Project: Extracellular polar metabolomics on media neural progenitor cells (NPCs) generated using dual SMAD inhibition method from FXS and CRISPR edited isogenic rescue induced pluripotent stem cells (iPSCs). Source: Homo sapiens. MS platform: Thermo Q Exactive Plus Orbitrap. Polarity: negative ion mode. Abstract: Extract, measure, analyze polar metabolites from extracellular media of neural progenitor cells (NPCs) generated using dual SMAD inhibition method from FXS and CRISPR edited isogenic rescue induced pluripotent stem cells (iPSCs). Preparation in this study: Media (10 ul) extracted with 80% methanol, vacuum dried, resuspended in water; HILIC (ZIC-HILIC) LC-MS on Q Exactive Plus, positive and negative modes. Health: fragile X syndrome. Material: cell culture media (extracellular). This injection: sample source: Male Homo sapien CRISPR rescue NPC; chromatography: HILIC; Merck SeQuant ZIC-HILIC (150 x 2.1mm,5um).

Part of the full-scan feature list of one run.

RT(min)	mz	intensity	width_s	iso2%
10.57	76.969	5.5e6	46	-
10.57	310.902	1.0e6	121	-
10.59	94.979	2.2e7	9	-
10.61	232.924	3.7e6	134	-
10.61	173.957	1.7e6	24	-
10.64	172.957	1.6e7	17	-
10.64	135.049	3.0e6	77	-
10.64	87.007	9.3e5	6	-
10.73	107.035	4.5e6	14	-
10.73	91.029	8.1e5	9	-
10.73	121.051	8.1e5	7	-
10.78	96.959	1.0e7	4	-
10.78	406.903	4.0e6	6	13
10.78	124.039	2.6e6	20	-
10.78	135.944	1.5e6	9	-
10.78	484.880	1.2e6	6	18
10.78	87.007	1.0e6	13	-
10.80	88.987	3.0e6	11	-
10.85	128.034	4.7e6	41	-
10.88	138.969	6.2e6	11	4
10.88	216.909	8.8e5	13	-
10.90	96.959	7.5e7	11	5
10.90	174.936	1.2e7	10	-
10.90	194.927	7.2e6	9	-
10.92	133.013	3.0e6	6	-
10.97	252.915	5.7e6	13	-
10.97	270.925	8.9e5	13	-
10.99	135.944	2.1e6	7	-
10.99	137.939	8.5e5	7	-
11.02	406.903	5.6e6	7	14
11.02	311.169	7.9e5	13	5
11.02	484.880	1.9e6	7	19
11.04	94.979	2.1e7	9	-
11.04	172.957	1.3e7	6	-
11.04	208.934	8.2e5	83	-
11.07	154.946	5.1e6	6	-
11.07	107.035	3.3e6	13	-
11.11	113.023	2.4e6	83	-
11.18	94.979	2.1e7	11	-
11.18	87.007	9.5e5	9	-
11.23	172.957	1.5e7	14	-
11.23	292.892	1.4e6	90	-
11.26	154.946	6.2e6	13	-
11.26	76.969	5.2e6	9	-
11.33	94.979	2.0e7	9	-
11.33	121.040	9.5e5	14	-
11.33	96.976	8.1e5	17	-
11.38	133.013	2.6e6	17	-
11.40	133.051	9.5e5	107	-
11.42	310.902	1.0e6	87	-
11.45	94.979	2.1e7	10	-
11.47	154.946	6.4e6	9	-
11.47	76.969	5.1e6	10	-
11.50	122.035	1.0e6	11	-
11.59	94.979	2.0e7	9	-
11.69	154.946	6.0e6	27	-
11.90	94.979	1.9e7	20	-
11.95	133.051	8.4e5	30	-
12.07	154.946	5.8e6	6	-
12.07	76.969	4.8e6	29	-
12.12	161.045	1.3e7	25	-
12.19	94.979	1.9e7	10	-
12.26	161.045	1.3e7	13	-
12.26	170.942	3.4e6	13	9
12.29	133.051	8.3e5	9	-
12.36	154.946	6.4e6	13	-
12.38	106.040	6.5e6	17	3
12.38	107.035	4.7e6	33	-
12.38	132.056	1.9e6	17	17
12.38	145.051	1.7e6	17	-
12.38	83.024	1.4e6	13	-
12.38	122.035	1.1e6	17	-
12.38	133.051	9.9e5	14	-
12.38	148.051	9.2e5	17	-
12.38	121.051	9.1e5	33	-
12.38	91.029	8.7e5	32	-
12.38	118.040	8.6e5	33	-
12.46	94.979	2.0e7	16	-
12.53	94.979	2.0e7	10	-
12.53	145.097	1.3e7	19	-
12.53	161.045	1.3e7	7	-
12.53	76.969	5.1e6	26	-
12.53	319.064	1.8e6	18	2
12.55	209.009	1.3e6	14	-
12.65	161.045	1.3e7	19	-
12.65	154.946	6.6e6	7	-
12.65	113.023	2.4e6	196	-
12.67	94.979	2.0e7	10	-
12.67	172.957	1.7e7	137	-
12.67	232.924	3.5e6	219	-
12.79	94.979	1.9e7	6	-
12.79	174.954	1.2e6	230	-
12.84	134.046	5.3e7	39	-
12.84	154.946	6.6e6	12	-
12.84	173.103	5.7e6	6	-
12.84	131.082	1.5e6	6	-
12.89	173.957	1.8e6	227	-
12.89	94.992	1.1e6	11	-
12.94	94.979	2.0e7	11	-
12.94	76.969	4.8e6	29	-
